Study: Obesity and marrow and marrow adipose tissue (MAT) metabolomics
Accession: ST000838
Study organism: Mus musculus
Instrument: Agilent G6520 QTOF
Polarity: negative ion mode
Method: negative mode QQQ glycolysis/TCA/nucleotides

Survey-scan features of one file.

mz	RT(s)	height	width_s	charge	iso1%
339.038	201	4.6e2	16	-	-
270.897	201	3.6e2	14	-	-
330.920	202	6.4e2	45	-	-
519.270	202	3.8e2	14	-	-
475.243	202	3.7e2	13	-	-
417.201	202	3.2e2	12	-	-
347.132	203	6.0e2	9	-	-
501.265	203	4.8e2	26	-	-
433.210	203	4.7e2	11	-	-
153.024	204	8.0e2	14	-	-
193.084	204	5.1e2	6	-	-
325.185	204	4.6e2	11	-	-
339.034	205	4.5e2	12	-	-
551.274	206	5.7e2	22	-	-
311.168	207	4.9e2	17	-	-
248.044	208	5.4e2	26	-	-
389.183	208	4.0e2	16	-	-
487.281	209	6.7e2	25	-	-
154.947	210	5.4e2	24	-	-
303.232	211	5.7e2	30	-	-
507.248	211	5.2e2	14	-	-
336.901	211	4.7e2	41	-	-
980.021	211	4.6e2	45	-	-
517.268	211	4.0e2	11	-	-
405.199	211	3.9e2	6	-	-
325.024	212	8.2e2	7	-	-
59.014	212	6.6e2	4	-	-
447.227	212	5.9e2	14	-	-
209.936	212	4.9e2	13	-	-
493.232	213	5.9e2	20	-	-
285.271	214	5.8e2	22	-	-
325.185	214	3.2e2	10	-	-
519.264	214	3.2e2	14	-	-
130.087	215	5.3e2	55	-	-
366.891	215	5.1e2	27	-	-
176.046	215	4.6e2	16	-	-
503.266	215	4.6e2	11	-	-
287.915	216	8.1e2	30	-	-
421.212	216	4.8e2	15	-	-
345.153	217	7.4e2	13	-	-
585.345	219	6.6e2	55	-	-
303.232	220	6.0e2	6	-	-
269.247	222	6.4e2	15	-	-
421.225	226	4.1e2	22	-	-
269.251	228	7.1e2	17	-	-
503.261	229	3.2e2	9	-	-
194.906	230	6.5e2	47	-	-
241.222	230	6.2e2	8	-	-
980.014	230	3.5e2	16	-	-
287.911	234	7.0e2	40	-	-
312.905	234	4.6e2	5	-	-
280.239	235	6.3e2	54	-	-
325.182	235	4.7e2	17	-	-
171.138	240	7.2e2	45	-	-
241.218	243	5.5e2	26	-	-
274.053	243	5.2e2	27	-	-
160.844	243	4.7e2	8	-	-
157.124	244	7.7e2	24	-	-
134.894	245	5.6e2	11	-	-
312.912	245	5.5e2	7	-	-
199.170	245	4.7e2	13	-	-
272.885	246	6.7e2	66	-	-
421.225	246	4.0e2	23	-	-
269.248	247	7.0e2	9	-	-
154.947	248	5.3e2	28	-	-
268.904	248	4.9e2	25	-	-
489.274	248	3.0e2	7	-	-
310.904	250	6.9e2	59	-	-
311.170	250	4.7e2	25	-	-
470.259	250	3.6e2	8	-	-
292.893	251	7.9e2	8	-	-
339.036	251	3.9e2	9	-	-
501.262	253	3.5e2	14	-	-
273.136	255	5.8e2	23	-	-
261.059	255	4.8e2	16	-	-
143.108	256	7.3e2	29	-	-
269.251	257	7.0e2	14	-	-
209.934	257	4.3e2	17	-	-
274.051	258	3.4e2	9	-	-
110.977	260	4.4e2	10	-	-
134.895	260	4.4e2	10	-	-
285.270	261	3.2e2	7	-	-
154.949	262	4.6e2	21	-	-
339.033	262	3.9e2	9	-	-
277.145	263	8.2e2	30	-	-
325.019	263	7.7e2	86	-	-
287.915	264	6.5e2	17	-	-
303.234	264	5.2e2	54	-	-
325.024	268	6.8e2	18	-	-
162.839	268	5.1e2	29	-	-
585.346	268	5.1e2	8	-	-
487.288	268	4.4e2	12	-	-
287.913	270	6.9e2	29	-	-
345.089	272	3.8e2	6	-	-
325.020	274	5.8e2	6	-	-
160.842	274	4.6e2	27	-	-
310.902	275	8.0e2	17	-	-
261.057	275	6.0e2	10	-	-
217.109	276	8.0e2	25	-	-
209.935	276	5.0e2	20	-	-
130.088	277	3.3e2	7	-	-
241.218	281	6.5e2	42	-	-
229.109	282	6.3e2	19	-	-
268.903	282	6.1e2	26	-	-
112.051	283	5.9e2	15	-	-
461.269	283	4.2e2	7	-	-
285.270	283	3.4e2	11	-	-
227.202	285	8.6e2	96	-	-
134.894	285	5.5e2	26	-	-
339.031	286	4.6e2	9	-	-
269.248	287	7.9e2	61	-	-
312.910	287	6.7e2	8	-	-
130.088	288	4.1e2	25	-	-
171.139	289	5.3e2	7	-	-
336.897	289	4.8e2	25	-	-
162.841	289	4.0e2	21	-	-
194.906	290	6.2e2	17	-	-
274.053	292	4.8e2	26	-	-
303.234	293	5.6e2	46	-	-
487.288	293	3.4e2	7	-	-
280.239	297	4.9e2	28	-	-
277.145	301	7.7e2	25	-	-
339.034	301	3.1e2	12	-	-
287.910	303	6.9e2	7	-	-
330.919	303	3.8e2	8	-	-
312.908	306	5.5e2	34	-	-
280.236	306	4.2e2	11	-	-
277.144	308	7.5e2	13	-	-
194.903	309	4.5e2	10	-	-
234.923	310	8.4e2	64	-	-
366.887	310	5.3e2	13	-	-
115.077	312	7.0e2	9	-	-
241.219	314	6.8e2	24	-	-
272.883	314	6.2e2	7	-	-
194.906	314	5.7e2	43	-	-
261.060	314	3.7e2	13	-	-
292.892	315	7.4e2	20	-	-
154.946	316	3.5e2	4	-	-
287.912	317	6.0e2	10	-	-
980.018	317	3.5e2	43	-	-
171.139	318	3.6e2	10	-	-
277.147	321	6.7e2	9	-	-
311.170	322	4.0e2	12	-	-
241.216	323	5.6e2	10	-	-
487.282	323	3.8e2	13	-	-
330.920	323	3.2e2	14	-	-
258.923	326	7.0e2	8	-	-
366.886	326	4.4e2	24	-	-
261.058	327	4.8e2	23	-	-
585.345	327	4.8e2	96	-	-
287.916	328	3.6e2	8	-	-
247.114	328	3.3e2	9	-	-
227.200	329	7.4e2	19	-	-
154.947	329	5.1e2	21	-	-
258.920	330	4.5e2	5	-	-
268.900	331	4.0e2	5	-	-
280.238	332	5.0e2	6	-	-
289.909	332	3.5e2	10	-	-
287.911	333	5.2e2	14	-	-
160.842	333	3.8e2	8	-	-
303.231	334	4.3e2	4	-	-
272.883	336	6.0e2	18	-	-
245.103	336	5.9e2	14	-	-
258.925	336	4.3e2	8	-	-
311.167	337	3.5e2	12	-	-
310.903	338	7.4e2	66	-	-
258.921	338	7.1e2	33	-	-
176.044	338	4.1e2	11	-	-
272.888	339	5.6e2	8	-	-
241.216	339	5.5e2	10	-	-
312.904	339	4.4e2	11	-	-
330.918	341	4.0e2	17	-	-
277.144	343	7.3e2	45	-	-
287.914	343	5.4e2	10	-	-
303.231	343	3.6e2	5	-	-
269.249	346	7.6e2	26	-	-
268.903	346	4.7e2	10	-	-
272.884	347	7.1e2	46	-	-
487.290	349	3.6e2	8	-	-
268.902	353	4.3e2	25	-	-
241.219	354	4.4e2	9	-	-
160.841	355	4.6e2	11	-	-
233.923	357	6.0e2	12	-	-
303.235	357	3.9e2	11	-	-
366.888	358	5.2e2	10	-	-
162.839	358	3.5e2	6	-	-
257.242	358	3.4e2	7	-	-
421.228	358	3.4e2	10	-	-
282.253	359	7.6e2	43	-	-
287.913	361	5.7e2	13	-	-
234.924	363	6.0e2	30	-	-
269.250	365	5.1e2	6	-	-
280.236	365	3.7e2	19	-	-
269.245	366	5.1e2	15	-	-
112.051	366	3.8e2	16	-	-
241.217	370	4.1e2	10	-	-
227.199	374	6.5e2	12	-	-
124.008	374	4.3e2	22	-	-
285.270	375	3.4e2	7	-	-
269.248	376	4.4e2	6	-	-
312.909	380	5.2e2	8	-	-
248.044	380	3.3e2	11	-	-
119.036	381	5.1e2	13	-	-
154.947	382	3.7e2	14	-	-
261.058	383	5.3e2	22	-	-
312.903	384	5.4e2	8	-	-
233.928	385	6.1e2	15	-	-
345.092	385	3.2e2	9	-	-
241.217	386	4.9e2	11	-	-
227.203	386	4.8e2	12	-	-
366.886	386	4.4e2	24	-	-
194.906	388	6.1e2	28	-	-
160.841	388	4.0e2	12	-	-
209.936	389	4.5e2	7	-	-
274.052	390	4.8e2	10	-	-
268.901	390	3.9e2	19	-	-
234.921	391	7.6e2	15	-	-
487.284	391	4.7e2	26	-	-
327.018	392	4.0e2	7	-	-
287.912	393	6.1e2	88	-	-
258.922	394	7.9e2	14	-	-
312.908	394	5.6e2	11	-	-
134.895	394	4.4e2	16	-	-
241.215	396	6.0e2	7	-	-
269.247	396	4.0e2	14	-	-
366.889	397	4.6e2	15	-	-
119.035	397	4.0e2	8	-	-
585.344	399	4.6e2	25	-	-
325.018	400	7.9e2	21	-	-
303.231	400	6.8e2	34	-	-
162.839	400	3.9e2	18	-	-
280.237	401	3.8e2	16	-	-
261.059	407	4.0e2	7	-	-
366.891	411	3.5e2	8	-	-
292.893	412	7.8e2	65	-	-
336.900	412	4.5e2	8	-	-
312.909	413	4.5e2	47	-	-
171.138	413	3.9e2	8	-	-
233.925	415	8.0e2	64	-	-
585.345	419	6.0e2	36	-	-
303.235	419	5.0e2	29	-	-
366.887	420	5.4e2	54	-	-
241.218	422	5.8e2	18	-	-
274.052	423	3.6e2	9	-	-
258.922	424	6.0e2	11	-	-
280.239	424	5.5e2	11	-	-
134.896	424	3.7e2	13	-	-
119.036	425	8.2e2	13	-	-
171.139	425	4.3e2	7	-	-
160.842	426	5.0e2	11	-	-
330.921	427	4.1e2	6	-	-
234.924	428	7.4e2	73	-	-
339.035	433	3.6e2	9	-	-
261.056	436	4.9e2	14	-	-
277.146	437	8.3e2	51	-	-
292.895	437	7.1e2	8	-	-
268.903	437	5.3e2	24	-	-
134.893	437	3.3e2	12	-	-
160.841	439	5.3e2	9	-	-
112.051	439	3.4e2	29	-	-
194.906	440	6.9e2	53	-	-
258.920	443	4.8e2	8	-	-
280.240	444	3.3e2	6	-	-
248.046	445	4.2e2	9	-	-
134.894	446	4.8e2	10	-	-
370.870	446	3.9e2	7	-	-
336.899	446	3.5e2	5	-	-
227.203	447	8.1e2	43	-	-
119.037	447	5.0e2	10	-	-
339.034	448	4.5e2	13	-	-
269.249	450	6.7e2	68	-	-
303.233	450	5.8e2	19	-	-
241.216	450	5.3e2	18	-	-
585.347	450	4.4e2	6	-	-
130.087	452	5.0e2	8	-	-
487.284	452	4.4e2	17	-	-
364.890	455	8.7e2	9	-	-
280.238	455	3.5e2	8	-	-
233.925	458	7.9e2	61	-	-
160.844	462	3.0e2	13	-	-
310.902	463	7.7e2	99	-	-
272.885	464	4.8e2	9	-	-
249.975	464	3.3e2	8	-	-
292.892	466	8.7e2	55	-	-
325.020	466	8.4e2	61	-	-
227.200	466	6.4e2	8	-	-
261.056	466	3.7e2	16	-	-
162.839	467	5.6e2	28	-	-
134.894	467	4.4e2	7	-	-
119.036	468	5.4e2	73	-	-
248.044	469	4.7e2	12	-	-
280.238	471	4.5e2	12	-	-
980.015	472	3.5e2	12	-	-
287.911	473	5.8e2	17	-	-
277.147	474	8.5e2	39	-	-
234.922	474	6.6e2	26	-	-
339.034	475	5.9e2	50	-	-
130.087	476	4.8e2	18	-	-
261.059	477	4.0e2	8	-	-
585.345	477	3.8e2	25	-	-
274.054	478	5.4e2	9	-	-
194.906	478	5.3e2	28	-	-
487.280	478	4.5e2	17	-	-
268.901	479	4.9e2	48	-	-
134.894	479	4.7e2	13	-	-
233.927	480	7.0e2	8	-	-
272.884	485	3.8e2	36	-	-
366.888	486	6.6e2	19	-	-
364.890	489	7.1e2	66	-	-
249.975	489	3.1e2	7	-	-
980.026	490	3.3e2	11	-	-
287.913	491	5.0e2	7	-	-
336.901	491	3.2e2	11	-	-
154.948	492	4.4e2	10	-	-
312.904	492	4.3e2	22	-	-
268.904	493	4.6e2	10	-	-
130.086	495	5.2e2	30	-	-
269.248	496	5.4e2	12	-	-
227.202	497	8.0e2	52	-	-
233.927	497	7.8e2	12	-	-
241.220	497	4.4e2	15	-	-
303.232	500	4.5e2	24	-	-
287.915	501	4.1e2	9	-	-
282.253	503	7.7e2	56	-	-
134.895	504	3.9e2	12	-	-
287.911	505	6.5e2	15	-	-
980.020	508	4.6e2	7	-	-
310.902	508	3.5e2	7	-	-
234.923	509	7.8e2	26	-	-
258.923	510	4.2e2	22	-	-
134.894	511	6.6e2	16	-	-
269.249	512	6.2e2	26	-	-
261.056	512	4.4e2	17	-	-
312.904	512	4.1e2	7	-	-
980.009	512	3.2e2	5	-	-
162.839	513	3.6e2	7	-	-
327.017	516	5.2e2	60	-	-
303.232	516	5.1e2	53	-	-
287.913	521	5.8e2	14	-	-
292.893	522	6.8e2	24	-	-
980.022	522	3.8e2	5	-	-
234.921	523	6.5e2	8	-	-
241.218	523	4.6e2	29	-	-
310.903	525	5.1e2	18	-	-
287.915	525	4.0e2	11	-	-
274.053	527	7.2e2	37	-	-
160.841	529	5.7e2	19	-	-
312.909	529	4.4e2	12	-	-
130.087	529	4.4e2	11	-	-
345.090	530	5.8e2	49	-	-
112.051	530	3.5e2	9	-	-
162.840	532	4.9e2	20	-	-
248.043	532	4.8e2	7	-	-
227.203	535	5.4e2	18	-	-
269.246	537	5.2e2	5	-	-
327.014	538	5.3e2	14	-	-
277.144	539	6.8e2	18	-	-
487.279	541	5.1e2	11	-	-
280.237	541	4.6e2	43	-	-
234.923	542	7.5e2	37	-	-
366.889	550	3.8e2	16	-	-
364.889	551	5.4e2	23	-	-
112.052	551	4.0e2	25	-	-
487.285	555	3.9e2	7	-	-
269.246	564	5.4e2	20	-	-
266.805	565	6.7e2	11	-	-
980.017	565	5.6e2	32	-	-
261.058	566	7.7e2	9	-	-
141.017	566	6.0e2	26	-	-
329.094	566	5.9e2	14	-	-
150.887	567	7.4e2	70	-	-
241.216	567	6.4e2	30	-	-
341.032	567	5.8e2	11	-	-
209.935	568	6.3e2	24	-	-
331.102	568	5.9e2	13	-	-
130.086	568	5.2e2	27	-	-
402.999	568	4.1e2	15	-	-
330.918	569	5.7e2	15	-	-
257.237	569	3.6e2	9	-	-
472.247	569	3.5e2	17	-	-
444.237	570	3.5e2	6	-	-
270.898	571	6.3e2	28	-	-
176.044	571	6.0e2	8	-	-
172.840	571	4.4e2	23	-	-
326.021	572	6.5e2	12	-	-
119.036	572	6.0e2	29	-	-
171.138	572	4.4e2	10	-	-
370.869	573	4.9e2	11	-	-
227.205	575	5.7e2	6	-	-
346.876	575	4.4e2	12	-	-
136.891	576	8.3e2	19	-	-
388.130	576	6.0e2	5	-	-
623.317	576	3.5e2	13	-	-
276.049	577	7.4e2	19	-	-
347.087	577	6.3e2	31	-	-
389.119	577	5.1e2	6	-	-
173.956	577	3.9e2	16	-	-
289.909	578	4.9e2	14	-	-
330.924	580	3.9e2	11	-	-
445.227	580	3.0e2	8	-	-
